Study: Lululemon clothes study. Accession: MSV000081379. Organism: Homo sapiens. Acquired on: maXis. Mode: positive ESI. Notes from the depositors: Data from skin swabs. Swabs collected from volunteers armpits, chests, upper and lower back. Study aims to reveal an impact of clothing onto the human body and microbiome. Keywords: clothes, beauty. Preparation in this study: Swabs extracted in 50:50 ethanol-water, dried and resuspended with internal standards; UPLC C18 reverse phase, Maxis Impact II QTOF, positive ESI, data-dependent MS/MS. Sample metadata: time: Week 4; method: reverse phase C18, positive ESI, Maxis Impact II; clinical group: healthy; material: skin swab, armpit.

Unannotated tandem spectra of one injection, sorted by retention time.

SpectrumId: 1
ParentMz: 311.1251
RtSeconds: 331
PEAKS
311.1255   702, 309.1688   415, 309.1305   999,
293.2165   245, 287.1138   229, 277.1096   237,
265.2291   237, 249.1129   262, 213.1566   339,
205.1018   229, 189.1125   203, 142.9487   288,
127.1489   330, 94.0744   245

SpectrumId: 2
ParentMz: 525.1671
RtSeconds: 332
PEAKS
525.1749   999, 508.3501   94, 407.1788   94,
381.0652   87, 342.2672   94, 325.0479   104,
321.1711   90, 294.1414   94, 253.1208   129,
246.9301   108, 147.1241   122, 143.0678   111,
137.0605   104, 98.0600   97

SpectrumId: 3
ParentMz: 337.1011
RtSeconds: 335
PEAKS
337.1035   999, 335.2241   125, 335.1612   83,
328.8860   70, 301.1463   110, 300.2588   65,
299.1280   63, 294.2434   73, 292.2007   63,
267.0187   86, 259.0831   76, 257.2240   60,
195.1156   73, 130.0597   65

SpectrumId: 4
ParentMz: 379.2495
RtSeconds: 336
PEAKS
379.2546   999, 377.2295   151, 359.1486   141,
353.6896   146, 341.1307   437, 333.1724   166,
297.0821   171, 239.1466   166, 225.0076   171,
223.0939   161, 221.0699   166, 185.0997   191,
169.0591   141, 101.0742   161

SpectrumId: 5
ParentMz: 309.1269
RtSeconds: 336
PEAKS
309.1271   999, 307.1372   124, 294.1990   144,
292.2586   278, 292.1939   160, 291.2471   190,
269.0630   149, 265.2190   170, 259.1247   144,
249.1848   124, 151.0924   144, 101.0582   149,
97.0998   139, 85.0992   129

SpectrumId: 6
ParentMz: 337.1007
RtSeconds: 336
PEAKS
335.2770   574, 335.2148   999, 335.1840   744,
313.1695   616, 277.1855   701, 247.0799   446,
237.1122   468, 211.0535   531, 195.1204   595,
193.1096   786, 190.0280   531, 164.0769   489,
109.0749   531, 99.0820   659

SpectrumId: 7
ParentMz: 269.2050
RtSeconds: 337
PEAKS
269.2068   999, 267.1587   175, 252.1328   119,
251.1976   74, 234.0800   108, 209.1455   82,
196.0988   100, 171.0991   119, 170.1626   97,
149.1186   97

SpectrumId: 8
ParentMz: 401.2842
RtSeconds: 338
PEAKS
401.2882   999, 394.8357   58, 386.1663   65,
367.2437   65, 346.0571   63, 334.1545   92,
332.7871   74, 313.2752   65, 303.1644   67,
283.0817   67, 271.0987   54, 235.1567   67,
229.0585   72, 193.0542   58

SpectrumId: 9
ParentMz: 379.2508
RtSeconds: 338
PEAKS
379.2557   999, 377.2211   257, 361.1364   156,
357.3619   167, 350.2001   195, 348.3875   156,
311.1365   156, 308.9022   173, 290.1075   195,
267.1749   167, 211.0853   156, 207.0397   201,
169.0629   340, 110.1047   206

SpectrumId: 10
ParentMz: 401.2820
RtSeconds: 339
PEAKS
387.2049   971, 385.7758   685, 383.2844   828,
335.1862   685, 290.0911   685, 289.1252   856,
263.0800   713, 261.1456   713, 255.1908   628,
234.1566   742, 231.1373   599, 211.1118   771,
183.0844   885, 147.1121   999

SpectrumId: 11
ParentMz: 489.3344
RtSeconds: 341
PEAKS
489.3395   999, 482.2390   62, 478.2240   51,
475.1413   64, 444.9507   51, 437.8589   53,
433.3492   55, 351.1071   62, 341.3764   62,
333.1877   51, 314.2213   55, 295.1500   51,
265.1547   53, 199.1339   51

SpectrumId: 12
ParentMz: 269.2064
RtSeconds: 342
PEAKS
269.2059   999, 252.1235   113, 251.2002   158,
250.9864   124, 237.1461   147, 199.1533   90,
199.0437   175, 169.0501   79, 168.1425   152,
155.0916   181, 109.1124   147

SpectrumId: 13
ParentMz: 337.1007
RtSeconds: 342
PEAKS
335.2816   783, 331.0822   648, 317.1789   594,
301.0670   540, 245.1212   810, 223.1119   540,
221.1323   837, 210.1318   999, 196.1213   648,
195.1270   864, 194.8349   648, 189.9431   594,
189.1096   702, 151.0999   702

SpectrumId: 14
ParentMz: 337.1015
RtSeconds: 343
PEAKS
337.1025   999, 335.2819   417, 322.2144   134,
308.9170   176, 292.1674   187, 278.1751   144,
274.1310   166, 221.1179   182, 213.8668   139,
203.9145   176, 195.1220   267, 135.0791   166,
133.0890   176, 89.0632   289

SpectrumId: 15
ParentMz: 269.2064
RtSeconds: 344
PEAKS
269.2077   999, 252.2884   151, 245.1092   238,
223.1391   159, 209.2238   166, 209.0827   174,
207.1119   190, 155.1068   270, 151.1075   135,
121.0969   230, 95.0835   222, 81.9797   48,
81.0681   174

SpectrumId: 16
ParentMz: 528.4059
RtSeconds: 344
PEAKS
511.3811   999, 506.2872   252, 458.9981   313,
441.3748   261, 358.2067   269, 349.1658   235,
348.2473   278, 324.9944   243, 239.1534   235,
229.2249   243, 227.0652   321, 221.1436   252,
221.1090   295, 220.9106   321

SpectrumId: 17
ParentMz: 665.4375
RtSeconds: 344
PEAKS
665.4441   999, 663.3481   86, 529.2376   108,
516.7183   108, 443.2931   89, 415.1463   81,
389.1512   89, 313.1915   94, 277.1431   102,
239.1441   81, 206.1672   92, 204.0709   78,
197.0962   81, 135.0814   81

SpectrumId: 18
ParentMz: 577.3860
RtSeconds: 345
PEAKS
577.3936   999, 575.3756   70, 575.3244   95,
539.2905   72, 403.7104   72, 276.1261   70,
245.0873   107, 233.1552   77, 233.0852   65,
222.1169   65, 189.1127   70, 123.0463   77,
121.0640   77, 89.0668   72

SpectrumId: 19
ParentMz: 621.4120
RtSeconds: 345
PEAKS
621.4188   999, 619.3477   174, 600.3600   128,
474.3647   124, 443.2133   113, 437.2924   124,
433.7141   120, 337.1325   106, 310.2204   110,
308.0285   117, 239.1256   149, 210.0628   117,
188.1226   120, 181.1602   117

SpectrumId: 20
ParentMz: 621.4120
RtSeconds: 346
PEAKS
619.3643   971, 617.4896   999, 559.3734   885,
525.2037   971, 420.3066   856, 403.2139   799,
355.1446   771, 337.2344   771, 254.9266   799,
210.1318   771, 201.0125   771, 187.1294   828,
186.1391   913, 137.1327   942

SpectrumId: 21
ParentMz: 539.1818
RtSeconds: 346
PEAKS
539.1876   999, 537.3046   107, 501.0216   97,
433.2201   113, 422.2523   94, 347.0918   97,
337.0735   101, 298.1508   113, 293.8987   97,
277.1824   97, 265.1609   94, 163.0709   104,
139.1268   94, 107.0854   97

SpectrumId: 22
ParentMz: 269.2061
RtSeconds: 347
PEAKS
269.2091   999, 254.0974   172, 251.1996   191,
245.9732   153, 223.2042   140, 217.1994   216,
215.9422   191, 183.1058   146, 173.1371   178,
173.1188   134, 169.1537   146, 165.1553   223,
107.0875   210, 107.0009   115

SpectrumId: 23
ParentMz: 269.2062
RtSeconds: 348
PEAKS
269.2071   999, 233.2279   99, 223.2072   139,
217.1907   139, 215.1411   134, 183.1678   179,
173.1293   109, 161.0909   154, 139.1527   124,
133.0980   139, 123.1146   119, 105.0692   119,
97.0999   229, 95.0853   174

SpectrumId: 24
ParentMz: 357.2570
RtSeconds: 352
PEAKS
357.2618   999, 350.6854   270, 348.6968   289,
342.1935   230, 339.1758   197, 311.1820   191,
261.1326   204, 215.1295   191, 160.1218   217,
151.1515   177, 148.0588   197, 148.0410   177,
125.1315   191, 97.0293   243

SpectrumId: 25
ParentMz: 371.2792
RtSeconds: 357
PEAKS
371.2763   999, 369.1822   115, 363.1991   111,
361.1639   176, 354.2000   103, 327.2096   126,
311.2314   103, 295.2527   111, 263.0641   103,
211.1698   115, 171.0969   115, 163.1119   126,
138.9321   115, 129.0672   126

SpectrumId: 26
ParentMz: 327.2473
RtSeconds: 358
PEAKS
327.2507   999, 325.2351   121, 318.0528   105,
311.1684   96, 275.0850   88, 261.0719   75,
237.1099   96, 235.0048   38, 233.1523   84,
227.0263   88, 212.0593   79, 211.1742   96,
135.1162   125, 79.0546   84

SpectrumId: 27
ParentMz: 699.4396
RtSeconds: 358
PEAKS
699.4451   999, 683.3743   162, 493.1240   138,
489.3275   143, 398.6729   128, 393.2321   143,
385.1469   153, 367.1862   192, 365.0995   167,
317.2188   148, 309.2148   138, 191.1145   162,
177.1223   148, 163.1145   143

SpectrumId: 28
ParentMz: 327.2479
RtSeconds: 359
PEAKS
327.2503   999, 325.2316   149, 312.2822   77,
310.2971   111, 310.2479   98, 288.2248   124,
279.2251   120, 265.2159   81, 250.1447   132,
205.0902   107, 127.0747   115, 102.0537   128

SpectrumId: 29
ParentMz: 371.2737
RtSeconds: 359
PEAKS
371.2762   999, 355.2308   85, 352.2867   72,
336.8578   130, 335.1858   72, 289.1249   91,
283.1690   91, 270.1881   101, 269.2462   91,
268.2460   85, 261.0616   75, 247.0237   98,
205.1444   85, 109.1020   85

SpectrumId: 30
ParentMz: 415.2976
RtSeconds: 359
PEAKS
415.3010   999, 394.1597   72, 359.0545   87,
356.1773   105, 355.1858   81, 343.8345   90,
287.1878   69, 273.1028   69, 271.0891   99,
269.0665   105, 254.8629   102, 237.2136   78,
174.1054   72, 171.0992   69

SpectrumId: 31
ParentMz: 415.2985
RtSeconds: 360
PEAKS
415.3044   999, 413.2283   114, 397.2800   187,
377.2180   182, 370.6944   255, 356.1584   91,
338.9003   142, 331.0965   159, 324.8178   244,
231.0609   131, 207.1688   148, 177.1138   131,
153.0917   255, 143.0700   170

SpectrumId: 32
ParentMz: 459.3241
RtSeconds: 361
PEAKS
459.3285   999, 438.7586   180, 436.1387   153,
435.2700   200, 428.4868   200, 422.2930   173,
401.1369   206, 351.2035   160, 287.1101   220,
262.0696   193, 250.1446   180, 235.1263   193,
203.1753   153, 157.0895   146

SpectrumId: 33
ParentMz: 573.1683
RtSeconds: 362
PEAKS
573.1729   999, 548.7607   252, 425.1504   252,
407.2347   235, 404.2062   260, 365.1407   333,
350.8604   260, 307.1096   219, 301.1811   227,
265.1803   317, 233.0879   235, 175.0711   292,
107.0813   219, 93.0687   227

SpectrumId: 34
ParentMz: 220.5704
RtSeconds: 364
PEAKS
219.0465   250, 218.0661   258, 215.0227   435,
209.0679   234, 203.1328   290, 197.0175   226,
192.1175   258, 182.9926   274, 178.9953   395,
160.9872   242, 137.1257   218, 110.9507   201,
105.0569   274, 105.0330   999

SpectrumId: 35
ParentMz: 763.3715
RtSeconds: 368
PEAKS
543.3806   44, 473.2235   37, 423.2391   37,
423.1321   38, 422.2349   170, 421.2322   999,
421.1667   65, 395.8693   36, 374.4459   38,
365.1367   237, 363.2931   53, 321.1449   78,
218.9873   37, 203.0446   39

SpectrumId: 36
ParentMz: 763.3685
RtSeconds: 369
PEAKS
760.4542   175, 659.3687   175, 612.3336   175,
431.2408   175, 429.2002   181, 422.2282   412,
421.2281   999, 420.3329   200, 399.1222   175,
392.2167   200, 385.2630   206, 365.1417   275,
317.1717   194, 251.1314   200

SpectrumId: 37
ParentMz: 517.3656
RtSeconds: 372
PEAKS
517.3732   999, 514.4202   148, 483.2008   166,
470.8052   166, 431.1499   161, 375.1786   148,
331.1944   157, 323.9391   126, 307.2281   157,
233.0740   126, 177.0888   153, 133.1002   140,
93.0341   135, 89.0620   179

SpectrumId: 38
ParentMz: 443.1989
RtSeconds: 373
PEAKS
443.2033   999, 437.1763   343, 381.3721   124,
363.2707   119, 338.6769   154, 302.2015   149,
277.1791   134, 275.1537   124, 252.9305   184,
233.0758   149, 229.0015   169, 109.1020   124,
103.0783   159, 97.0940   114

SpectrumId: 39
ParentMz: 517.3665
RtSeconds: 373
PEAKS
517.3723   999, 515.7899   79, 515.3267   148,
495.2657   91, 492.9505   79, 464.0329   108,
407.1303   79, 304.8697   76, 242.2838   74,
214.0879   96, 208.0613   79, 155.1095   81,
141.0927   74, 119.0846   76

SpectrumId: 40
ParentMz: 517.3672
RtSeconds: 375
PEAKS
517.3734   999, 515.3744   108, 515.3584   108,
515.3458   192, 502.2571   129, 498.4973   168,
409.6537   150, 407.2227   108, 392.2170   105,
369.2352   98, 323.1726   115, 291.1772   98,
268.0092   94, 127.1421   101

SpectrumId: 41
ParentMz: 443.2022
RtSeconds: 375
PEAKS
443.2054   999, 376.1786   149, 364.3122   205,
363.3144   346, 319.2893   107, 316.9024   124,
277.1028   102, 213.2175   128, 195.1239   235,
177.1115   128, 133.0810   128, 107.0895   128,
89.0798   115, 89.0573   111

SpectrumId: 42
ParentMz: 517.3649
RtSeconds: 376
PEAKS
517.3724   999, 515.3428   84, 515.0125   59,
514.3484   71, 469.0745   96, 428.3472   71,
401.1573   64, 301.1432   68, 287.1307   66,
283.1793   59, 275.2530   61, 261.0811   61,
239.1259   64, 199.0635   61

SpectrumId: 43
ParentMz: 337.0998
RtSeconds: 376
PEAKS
314.1469   595, 291.1570   723, 291.1264   999,
286.0687   659, 270.1098   574, 255.2034   659,
189.0030   616, 173.1320   766, 173.0167   638,
158.9923   553, 151.0951   701, 151.0755   701,
127.1152   893, 116.9730   574

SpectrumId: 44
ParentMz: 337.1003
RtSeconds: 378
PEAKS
337.1021   999, 335.2224   174, 333.1401   143,
316.1457   233, 316.0699   159, 309.1314   180,
275.1472   169, 257.1094   143, 247.0833   137,
242.9747   137, 234.0498   196, 223.0496   153,
142.9320   153, 141.0951   143

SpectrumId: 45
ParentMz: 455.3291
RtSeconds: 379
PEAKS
455.3305   999, 453.2931   134, 453.2506   94,
437.1911   156, 434.2439   94, 400.1798   90,
388.6826   94, 319.1500   87, 279.0983   87,
259.1470   112, 243.1730   116, 239.1403   119,
185.0590   94, 139.1125   127

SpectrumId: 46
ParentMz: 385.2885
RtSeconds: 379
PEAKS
385.2928   999, 383.2701   99, 369.1647   158,
355.7222   108, 350.2036   111, 336.1632   64,
331.1723   61, 327.1474   67, 311.2234   114,
307.1579   67, 283.1620   67, 283.1016   58,
217.1022   114, 154.9302   61

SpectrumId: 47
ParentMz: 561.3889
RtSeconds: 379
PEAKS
559.3884   914, 559.3525   999, 473.2492   595,
443.9040   616, 375.2014   595, 337.0986   680,
319.2282   595, 299.0555   659, 283.2357   552,
237.1519   659, 185.1267   744, 177.0633   659,
99.0799   765, 85.1065   829

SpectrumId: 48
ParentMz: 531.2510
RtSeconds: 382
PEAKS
531.2562   999, 529.3094   131, 528.8929   228,
498.5061   160, 451.3694   223, 444.2068   169,
427.3171   126, 365.8791   131, 317.2463   173,
314.8389   156, 276.1687   160, 226.1534   152,
215.1060   131, 83.0469   126

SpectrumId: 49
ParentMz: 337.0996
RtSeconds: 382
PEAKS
337.1034   999, 333.2054   82, 327.8831   210,
297.2334   113, 296.1563   159, 291.1908   102,
291.1126   108, 279.1886   143, 272.1032   87,
248.9493   108, 245.0277   128, 217.0527   92,
207.1345   92, 165.0913   184

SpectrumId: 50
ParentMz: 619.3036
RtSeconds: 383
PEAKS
619.3093   999, 617.4097   161, 617.3747   77,
499.3595   180, 496.0329   75, 460.7742   68,
451.2864   75, 434.0207   75, 428.2317   75,
341.1958   86, 337.0993   86, 248.9809   64,
211.1406   62, 191.1142   68

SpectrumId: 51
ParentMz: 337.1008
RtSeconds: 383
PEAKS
335.2262   817, 335.1877   666, 319.3000   696,
316.1337   696, 301.2538   877, 277.2024   938,
253.0763   757, 239.1254   999, 223.0942   787,
193.1265   666, 193.0573   696, 174.1265   908,
151.1008   969, 85.0993   938

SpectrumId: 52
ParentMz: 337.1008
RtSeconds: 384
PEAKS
337.1025   999, 335.2218   104, 321.2922   131,
320.8533   87, 320.3256   218, 319.2430   120,
298.1715   180, 293.1993   82, 291.1976   207,
273.1815   153, 217.9955   49, 193.1541   131,
158.9420   180

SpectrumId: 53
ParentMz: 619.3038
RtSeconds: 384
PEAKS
619.3066   999, 617.3702   70, 609.7201   86,
587.3291   60, 515.3829   64, 513.7295   78,
499.3604   223, 479.0120   60, 390.3419   66,
383.2255   58, 290.1994   58, 281.1887   60,
215.0856   64, 207.1345   60

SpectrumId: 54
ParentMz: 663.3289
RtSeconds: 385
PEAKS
663.3356   999, 661.4448   90, 655.4120   73,
637.2921   70, 609.3907   70, 544.3890   80,
543.3836   140, 399.2846   70, 357.2418   75,
333.1956   85, 331.2272   77, 321.2423   70,
169.1952   73, 89.0610   68

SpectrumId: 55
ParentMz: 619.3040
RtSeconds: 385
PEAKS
619.3079   999, 617.3588   70, 599.8464   75,
539.4086   92, 539.3577   64, 499.3614   115,
463.7709   64, 347.1101   64, 327.1909   60,
291.2348   68, 285.9639   60, 249.1503   71,
239.0881   88, 195.0628   57

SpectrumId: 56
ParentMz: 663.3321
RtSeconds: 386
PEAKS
663.3348   999, 661.4362   151, 661.3725   94,
652.3154   62, 625.4125   82, 547.2918   60,
544.3934   157, 543.3902   117, 473.3016   62,
438.1956   62, 369.1852   66, 317.2603   64,
259.1472   68, 143.0033   58

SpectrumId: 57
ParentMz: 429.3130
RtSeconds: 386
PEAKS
429.3189   999, 427.3942   120, 427.2535   91,
426.9629   138, 380.7537   98, 379.2630   164,
374.3304   98, 372.0874   109, 363.2477   131,
325.2952   102, 324.3263   647, 280.1875   142,
134.0877   87, 121.0966   102

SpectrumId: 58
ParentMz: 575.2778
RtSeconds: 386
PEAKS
575.2832   999, 573.3928   265, 573.3615   212,
557.4106   185, 528.9936   185, 503.8960   192,
503.3687   232, 472.3835   232, 447.2548   192,
374.0607   185, 371.1622   179, 288.9081   179,
267.1197   179, 227.1276   212

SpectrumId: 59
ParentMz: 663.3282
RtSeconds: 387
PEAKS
663.3373   999, 661.4526   64, 660.8479   42,
584.3779   44, 562.3851   45, 544.3935   48,
543.3787   98, 539.3407   51, 498.2395   45,
497.0001   51, 440.1992   58, 351.1589   50,
331.9198   47, 206.1240   64

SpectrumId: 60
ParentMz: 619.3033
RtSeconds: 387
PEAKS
619.3103   999, 615.4658   99, 606.6997   105,
589.4111   105, 542.4253   102, 503.0563   95,
500.3623   99, 455.9817   95, 437.1794   95,
372.1876   116, 369.9779   99, 310.2130   95,
261.2322   95, 250.1731   109

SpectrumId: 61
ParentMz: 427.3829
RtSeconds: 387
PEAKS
427.3851   293, 425.1751   255, 412.2293   233,
352.1486   225, 325.3311   451, 324.3255   999,
324.2955   563, 312.1873   240, 233.0636   278,
226.1864   263, 189.0960   308, 189.0248   263,
170.9951   240, 141.1637   225

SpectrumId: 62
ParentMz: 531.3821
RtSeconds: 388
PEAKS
531.3851   999, 529.3467   107, 528.3255   125,
519.9729   121, 513.9959   103, 451.3434   143,
411.3043   103, 352.1560   99, 293.1754   99,
245.0714   103, 210.1116   125, 131.1135   151,
99.1138   114, 85.0644   107

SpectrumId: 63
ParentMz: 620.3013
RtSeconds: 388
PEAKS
605.4152   475, 539.3575   602, 500.3603   697,
499.3593   999, 391.2395   460, 323.2585   634,
323.2192   523, 310.1323   729, 309.9464   460,
309.1336   460, 298.2437   555, 167.0880   460,
147.0999   586, 137.0977   475

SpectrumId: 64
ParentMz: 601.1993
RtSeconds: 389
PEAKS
519.3716   659, 479.1642   999, 457.2840   636,
453.2091   727, 416.2515   772, 415.2594   636,
381.1253   636, 381.0931   636, 365.1064   682,
363.2318   613, 289.1284   659, 183.0600   613,
171.0524   727, 107.1122   682

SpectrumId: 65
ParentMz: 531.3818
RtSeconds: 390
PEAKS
531.3867   999, 529.3121   57, 523.3700   55,
495.0834   48, 490.9402   42, 451.4846   47,
418.4750   47, 409.2663   42, 357.9419   58,
330.1802   41, 316.1651   49, 283.1755   42,
211.0998   47, 183.2134   49

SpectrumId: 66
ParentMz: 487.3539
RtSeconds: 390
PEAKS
485.3487   999, 467.7419   544, 464.8821   491,
359.2127   508, 357.2527   736, 289.1638   508,
283.1353   491, 272.1621   561, 252.0885   508,
198.1342   473, 177.1111   561, 133.0899   596,
117.0870   596, 89.0628   561

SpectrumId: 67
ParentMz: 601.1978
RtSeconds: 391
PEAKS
601.1973   999, 594.3231   206, 542.9953   214,
525.2259   221, 518.3676   252, 431.2725   275,
428.2970   221, 381.0913   465, 361.2008   206,
347.1360   275, 324.2041   259, 120.9673   259,
117.0913   229, 101.0762   297

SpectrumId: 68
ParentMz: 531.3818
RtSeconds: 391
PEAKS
531.3860   999, 529.3690   98, 457.3127   51,
456.2911   51, 455.2623   61, 411.3514   54,
283.1814   53, 245.1644   54, 232.2157   53,
223.9184   51, 210.9867   54, 208.8919   53,
167.1031   49, 93.0666   54

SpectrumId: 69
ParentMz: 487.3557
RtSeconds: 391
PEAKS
487.3597   999, 485.3388   98, 427.2462   66,
376.1700   68, 362.1776   66, 301.1667   90,
283.1601   128, 263.0728   58, 257.2429   64,
239.1525   58, 210.1891   62, 209.1893   90,
115.0743   58, 106.0737   58

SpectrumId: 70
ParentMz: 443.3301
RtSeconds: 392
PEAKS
443.3333   999, 441.4233   81, 441.3355   109,
351.6958   87, 346.2420   91, 315.2377   78,
298.1502   109, 283.7787   100, 283.2422   87,
261.1705   103, 177.1321   112, 137.0951   94,
133.0839   94, 117.9569   78

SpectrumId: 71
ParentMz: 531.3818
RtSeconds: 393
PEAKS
531.3863   999, 529.4432   42, 529.3531   56,
441.3074   39, 322.1855   35, 301.1710   41,
289.1386   37, 286.0013   34, 243.1207   42,
233.0759   35, 221.9861   34, 213.0473   35,
141.0975   36, 133.0871   32

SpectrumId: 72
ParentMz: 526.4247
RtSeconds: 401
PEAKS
510.4079   288, 509.4109   999, 476.2920   243,
475.2885   252, 403.1461   252, 328.1971   306,
257.9371   261, 249.0971   234, 177.1109   387,
138.0648   252, 133.0728   279, 128.0645   243,
107.0690   234, 89.0629   288

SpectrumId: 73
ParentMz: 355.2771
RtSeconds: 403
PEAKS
353.1349   658, 333.8533   512, 332.2869   707,
331.2966   317, 330.0110   682, 313.2901   999,
313.2090   366, 311.2209   487, 299.8938   585,
284.8241   536, 272.0807   414, 208.9473   317,
153.0624   682, 137.0979   682

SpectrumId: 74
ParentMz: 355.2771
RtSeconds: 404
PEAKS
355.2802   999, 353.2964   123, 353.2635   86,
351.6857   58, 347.1924   83, 332.3085   58,
318.1555   86, 275.2069   74, 270.0674   80,
222.0723   86, 216.0273   116, 203.0564   58,
193.1183   86, 179.1447   74

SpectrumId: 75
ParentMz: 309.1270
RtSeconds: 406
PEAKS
309.1315   999, 307.2666   201, 307.1479   82,
306.9525   60, 295.2180   134, 292.1703   157,
290.8511   201, 270.3289   231, 218.0926   127,
217.0674   231, 190.2231   45, 189.0028   186

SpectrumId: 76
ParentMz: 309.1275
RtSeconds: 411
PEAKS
309.1298   999, 307.2266   103, 307.1936   71,
284.8541   71, 278.8762   78, 258.8304   68,
257.9084   100, 255.0413   110, 237.9475   110,
223.1122   89, 218.8692   100, 179.1794   92,
173.1320   78, 93.0707   110

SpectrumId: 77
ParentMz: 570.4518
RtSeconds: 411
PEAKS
570.4594   999, 555.4398   174, 554.4297   230,
553.4296   440, 459.0447   184, 434.1080   143,
371.2300   333, 341.2879   149, 315.2869   143,
183.2137   159, 177.1098   323, 135.9716   154,
133.0854   282, 125.0936   138

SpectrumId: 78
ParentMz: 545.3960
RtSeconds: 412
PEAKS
545.4008   999, 543.3803   130, 484.3052   140,
465.3899   130, 428.9493   140, 389.2177   130,
371.2434   172, 369.3427   125, 301.2263   125,
292.9098   120, 285.1769   146, 265.2032   187,
217.0793   120, 109.1021   146

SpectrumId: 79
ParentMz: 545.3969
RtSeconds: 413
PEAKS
545.4006   999, 542.3881   115, 523.2567   125,
497.8350   125, 485.2825   162, 378.2361   136,
368.2523   178, 362.2730   131, 337.1185   152,
331.6948   146, 321.2137   115, 192.1010   125,
177.1165   178, 107.0854   131

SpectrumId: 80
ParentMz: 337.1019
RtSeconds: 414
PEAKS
337.1043   999, 330.8035   173, 330.1627   97,
318.8875   127, 315.1791   163, 315.1326   168,
298.0720   102, 295.2183   158, 267.1569   158,
235.0500   107, 233.1854   173, 222.8772   143,
217.0353   270, 189.0085   107

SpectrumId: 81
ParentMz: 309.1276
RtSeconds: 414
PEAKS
309.1281   999, 307.2180   130, 293.2848   116,
269.9168   145, 262.8475   125, 258.8656   145,
218.8669   135, 185.0946   101, 181.1065   97,
135.1206   82, 97.0666   106

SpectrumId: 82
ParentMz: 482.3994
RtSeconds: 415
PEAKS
476.1792   225, 466.3761   396, 465.4371   216,
465.3787   999, 464.9947   225, 327.2850   288,
291.0585   243, 283.1779   243, 258.1836   540,
223.1538   216, 221.1947   234, 123.0838   288,
115.0768   243, 111.1082   279

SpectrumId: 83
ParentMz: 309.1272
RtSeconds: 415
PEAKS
309.1306   999, 307.2574   147, 307.2285   202,
307.1763   165, 290.2880   184, 277.2165   135,
269.0375   141, 253.9232   178, 218.8700   141,
218.8376   129, 179.1421   147, 179.1128   196,
95.0796   123, 90.0222   141

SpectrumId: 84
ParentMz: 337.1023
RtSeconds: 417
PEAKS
337.1034   999, 335.2596   326, 335.2264   99,
335.1754   226, 335.1426   171, 320.8930   132,
318.7597   77, 313.1631   94, 297.1652   177,
292.2014   254, 277.2159   116, 154.0940   182,
153.0895   94, 149.1335   188

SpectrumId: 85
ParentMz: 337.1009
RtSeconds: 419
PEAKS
337.1050   999, 335.2562   154, 335.2188   263,
331.8836   211, 319.1684   109, 311.1221   154,
303.1821   211, 271.2138   115, 267.1297   90,
266.7881   102, 261.0649   102, 217.1467   141,
165.1630   237, 80.9479   192

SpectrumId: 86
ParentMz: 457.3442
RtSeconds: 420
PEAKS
457.3475   999, 455.1911   121, 441.8513   121,
439.2013   121, 427.2184   159, 427.1649   154,
377.3228   165, 309.1827   115, 308.9026   93,
287.2690   126, 221.1205   159, 213.0838   93,
163.1091   93, 153.0672   192

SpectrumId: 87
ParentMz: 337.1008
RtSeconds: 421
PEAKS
337.1049   999, 335.2568   137, 335.2148   143,
335.1820   137, 335.0872   131, 328.8788   205,
247.0924   160, 221.0995   166, 201.1648   274,
153.0522   154, 135.0024   143, 134.0923   171,
113.1323   200

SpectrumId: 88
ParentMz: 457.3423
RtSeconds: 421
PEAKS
452.1959   827, 440.8509   862, 439.3177   792,
439.2091   999, 424.1692   792, 423.8083   758,
421.2049   654, 381.3523   689, 377.1715   724,
341.2358   758, 249.1440   792, 205.1928   965,
166.9875   862, 141.0595   689

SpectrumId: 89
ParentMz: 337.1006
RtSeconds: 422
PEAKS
337.1056   999, 335.1899   187, 335.0906   195,
333.8523   211, 332.4021   179, 330.1548   195,
323.1292   179, 221.1527   106, 200.9219   268,
83.0885   227

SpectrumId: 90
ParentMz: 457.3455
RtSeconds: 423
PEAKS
457.3443   999, 448.0972   181, 436.0053   195,
422.1944   232, 417.1356   203, 356.8312   311,
354.2327   275, 212.9178   174, 203.0758   203,
174.9155   174, 170.1781   232, 160.9744   195,
149.1307   188, 142.0925   239

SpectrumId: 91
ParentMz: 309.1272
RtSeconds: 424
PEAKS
307.2665   527, 307.2329   805, 289.1350   500,
274.1866   693, 264.0820   693, 261.2192   999,
109.1061   860
